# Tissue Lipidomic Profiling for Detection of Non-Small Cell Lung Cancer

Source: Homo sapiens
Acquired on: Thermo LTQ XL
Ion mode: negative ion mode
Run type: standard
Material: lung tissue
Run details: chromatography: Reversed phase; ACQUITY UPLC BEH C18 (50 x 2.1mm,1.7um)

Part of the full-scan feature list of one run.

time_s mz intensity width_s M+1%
710 228.7986 8.3e4 16 -
710 141.0198 8.0e4 9 -
718 146.0238 4.3e5 8 -
718 112.9812 8.2e4 41 -
719 128.0090 4.6e5 15 -
723 146.0238 3.8e5 5 -
724 137.0234 1.3e5 15 -
733 131.0353 6.0e4 12 -
735 128.0091 4.7e5 22 -
735 145.0509 6.3e4 28 -
736 137.0234 1.5e5 32 -
739 132.8668 4.8e5 13 -
743 107.0238 1.7e5 192 -
744 145.0507 6.0e4 14 -
746 112.9805 6.8e4 12 -
749 269.9603 1.8e5 5 -
749 249.9783 1.8e5 6 -
749 162.8383 1.6e5 5 -
749 160.8412 1.1e5 5 -
749 235.9261 9.4e4 5 -
753 146.0238 4.2e5 41 -
755 141.0198 9.0e4 49 -
759 112.9811 9.2e4 16 -
760 128.0090 4.5e5 24 -
764 144.0269 1.5e5 635 -
767 126.9039 5.9e5 5 -
771 141.0197 8.6e4 29 -
773 145.0507 6.0e4 31 -
776 128.0090 4.4e5 7 -
776 146.0350 1.1e5 118 -
790 126.9039 6.8e5 12 -
794 174.8282 1.4e5 25 -
796 471.0662 6.0e4 40 -
797 376.9528 6.6e4 149 -
799 126.9039 9.2e5 9 -
799 301.0181 1.2e5 658 -
800 141.0194 5.9e4 12 -
803 146.0238 4.9e5 43 -
803 164.9265 9.0e4 122 -
804 174.9554 9.9e5 368 -
